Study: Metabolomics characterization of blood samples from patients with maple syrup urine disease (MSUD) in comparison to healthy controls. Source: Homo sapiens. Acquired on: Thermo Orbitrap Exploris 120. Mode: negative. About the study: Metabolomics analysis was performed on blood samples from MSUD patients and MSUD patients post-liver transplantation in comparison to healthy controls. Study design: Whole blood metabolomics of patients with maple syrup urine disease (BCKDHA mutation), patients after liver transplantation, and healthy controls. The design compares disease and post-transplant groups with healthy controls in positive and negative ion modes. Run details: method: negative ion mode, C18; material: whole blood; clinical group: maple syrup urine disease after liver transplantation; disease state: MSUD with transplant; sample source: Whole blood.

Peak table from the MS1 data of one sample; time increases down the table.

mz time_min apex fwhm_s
596.334 2.57 1.4e5 4
119.035 2.57 1.2e5 60
692.414 2.57 1.2e5 2
852.503 2.57 1.2e5 16
832.499 2.57 8.6e4 2
669.458 2.57 8.5e4 2
875.545 2.57 7.9e4 2
581.479 2.58 2.9e5 5
341.270 2.58 2.6e5 5
669.362 2.58 2.2e5 3
475.379 2.58 1.9e5 7
416.310 2.58 1.6e5 6
785.481 2.58 1.6e5 12
552.463 2.58 1.4e5 2
242.176 2.58 1.4e5 12
608.393 2.58 1.0e5 7
662.404 2.58 8.5e4 4
820.642 2.58 8.5e4 4
917.523 2.58 6.6e4 2
746.514 2.58 3.1e5 13
856.534 2.58 3.0e5 18
866.586 2.58 3.0e5 8
522.321 2.58 2.7e5 4
437.364 2.58 2.5e5 5
950.533 2.58 2.4e5 4
778.597 2.58 1.5e5 2
303.233 2.58 1.4e5 4
248.080 2.58 1.4e5 5
760.477 2.58 1.2e5 4
680.414 2.58 1.1e5 4
873.569 2.58 7.3e4 2
585.352 2.59 2.6e5 3
664.381 2.59 2.4e5 3
610.373 2.59 2.2e5 3
865.509 2.59 2.1e5 6
873.496 2.59 2.0e5 9
707.594 2.59 1.4e5 4
118.016 2.59 1.2e5 50
896.492 2.59 1.1e5 5
836.508 2.59 1.0e5 11
413.284 2.59 9.1e4 3
510.321 2.59 9.0e4 2
872.694 2.59 2.9e5 19
854.519 2.59 2.7e5 14
569.479 2.59 2.3e5 5
112.015 2.59 9.7e4 3
359.280 2.59 8.9e4 2
461.364 2.59 8.6e4 3
558.333 2.59 8.5e4 2
173.046 2.59 7.6e4 3
506.325 2.59 3.1e5 5
857.501 2.59 2.4e5 15
508.341 2.59 1.7e5 3
604.362 2.59 1.0e5 5
506.247 2.59 9.9e4 3
417.338 2.59 9.6e4 2
157.123 2.59 7.8e4 9
793.558 2.59 7.7e4 2
502.398 2.59 6.7e4 1
788.525 2.60 5.4e5 8
888.561 2.60 4.8e5 13
281.240 2.60 3.4e5 2
588.367 2.60 1.5e5 9
816.503 2.60 1.2e5 11
773.516 2.60 7.6e4 2
71.014 2.60 7.3e4 2
801.512 2.60 6.8e4 2
551.468 2.60 4.2e5 4
282.243 2.60 1.9e5 6
253.218 2.60 1.1e5 4
165.019 2.60 9.8e4 5
772.478 2.60 9.5e4 4
614.464 2.60 8.7e4 3
594.341 2.61 6.6e5 3
356.263 2.61 2.3e5 3
256.233 2.61 1.9e5 2
855.522 2.61 1.5e5 14
482.255 2.61 1.0e5 6
679.317 2.61 9.6e4 3
135.895 2.61 8.0e4 8
97.168 2.61 7.2e4 4
763.512 2.62 7.3e5 10
521.421 2.62 6.7e5 10
708.446 2.62 1.4e5 4
607.381 2.62 1.1e5 6
718.430 2.62 9.8e4 3
724.493 2.62 9.6e4 2
339.327 2.62 7.1e4 2
592.362 2.62 7.0e4 2
558.401 2.62 2.7e5 5
889.564 2.62 2.7e5 8
704.620 2.62 1.7e5 25
790.530 2.62 9.9e4 4
457.311 2.62 8.6e4 3
109.016 2.62 7.1e4 4
383.353 2.63 1.1e5 5
236.977 2.63 6.9e4 5
343.285 2.63 3.4e5 4
557.515 2.63 1.6e5 2
520.351 2.63 1.2e5 8
